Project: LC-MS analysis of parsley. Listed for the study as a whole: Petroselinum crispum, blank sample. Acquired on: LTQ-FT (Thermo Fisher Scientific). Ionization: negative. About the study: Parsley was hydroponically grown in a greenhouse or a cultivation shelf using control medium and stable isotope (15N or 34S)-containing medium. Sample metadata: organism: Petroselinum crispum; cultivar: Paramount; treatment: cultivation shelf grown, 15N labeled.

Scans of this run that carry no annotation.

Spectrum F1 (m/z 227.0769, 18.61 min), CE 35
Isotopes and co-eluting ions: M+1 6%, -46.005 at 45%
181.0983 / 100.0

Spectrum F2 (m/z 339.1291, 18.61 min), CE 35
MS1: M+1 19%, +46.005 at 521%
101.0104 / 2.3
160.9399 / 8.9
207.1158 / 100.0
232.9740 / 2.4
293.1437 / 2.2

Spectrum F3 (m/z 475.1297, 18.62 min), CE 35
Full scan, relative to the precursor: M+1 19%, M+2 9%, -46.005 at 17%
133.0492 / 27.3
167.2123 / 6.0
289.1378 / 3.6
293.0618 / 8.7
299.2284 / 14.5
306.9503 / 9.2
327.1101 / 27.1
339.0391 / 4.4
341.2637 / 22.7
345.0855 / 15.5
355.1813 / 10.8
383.2057 / 100.0
385.1522 / 9.1
403.1725 / 3.8
411.0887 / 12.3
413.1439 / 5.7
415.3292 / 6.2
429.1232 / 44.0
431.1026 / 76.0
455.2783 / 10.4
457.2978 / 64.2

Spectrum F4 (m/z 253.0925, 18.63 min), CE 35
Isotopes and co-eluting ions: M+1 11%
137.1605 / 7.8
180.9070 / 3.0
190.9447 / 2.9
207.0262 / 100.0
209.1170 / 19.6
234.9960 / 20.6

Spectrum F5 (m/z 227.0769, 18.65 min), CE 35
96.9740 / 2.1
181.0277 / 100.0

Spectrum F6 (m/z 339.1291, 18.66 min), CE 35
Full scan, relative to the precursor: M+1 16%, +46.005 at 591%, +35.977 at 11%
161.1147 / 5.3
207.0540 / 100.0
233.0983 / 2.3

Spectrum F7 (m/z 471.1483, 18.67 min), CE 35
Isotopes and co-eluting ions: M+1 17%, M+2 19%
341.2074 / 100.0
342.2701 / 79.0
384.0782 / 6.5
388.0628 / 15.9
392.7174 / 3.9
401.0785 / 3.4
426.0315 / 22.7

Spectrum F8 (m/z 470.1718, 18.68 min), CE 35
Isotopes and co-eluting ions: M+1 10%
284.9260 / 4.7
288.2097 / 4.0
302.2760 / 2.0
339.2647 / 29.6
340.3171 / 43.7
341.3202 / 100.0
342.2265 / 5.8
356.1418 / 4.2
365.9062 / 2.2
381.8189 / 30.8
385.2212 / 6.0
386.0554 / 6.5
392.1440 / 6.4
399.3850 / 13.7
423.0249 / 7.7
424.0008 / 24.8
426.1347 / 6.9
440.2463 / 2.8
452.2885 / 10.4

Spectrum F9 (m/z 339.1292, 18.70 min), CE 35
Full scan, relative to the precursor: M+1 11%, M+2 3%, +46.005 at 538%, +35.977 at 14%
100.8684 / 2.5
161.0353 / 7.5
207.1354 / 100.0
233.0754 / 2.1
293.0500 / 2.5

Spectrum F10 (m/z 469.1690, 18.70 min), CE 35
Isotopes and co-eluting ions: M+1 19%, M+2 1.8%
287.1526 / 8.5
301.3600 / 2.7
321.1948 / 6.4
339.2073 / 100.0
363.2379 / 3.8
385.2346 / 14.2
387.1217 / 3.1
407.1706 / 4.2
409.2314 / 3.3
422.9957 / 20.2
425.4050 / 6.2

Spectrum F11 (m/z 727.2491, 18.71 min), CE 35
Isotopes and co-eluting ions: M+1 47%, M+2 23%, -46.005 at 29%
283.1695 / 55.2
383.0698 / 85.4
387.0244 / 100.0
460.9751 / 50.3
597.3522 / 15.4
636.8679 / 76.9
657.3815 / 21.5
685.4783 / 20.5
711.1194 / 29.8

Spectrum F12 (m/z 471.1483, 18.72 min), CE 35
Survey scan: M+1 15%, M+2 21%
341.1989 / 100.0
342.1881 / 66.5
388.1577 / 7.4
410.3144 / 3.1
425.1204 / 7.7
426.0992 / 25.8
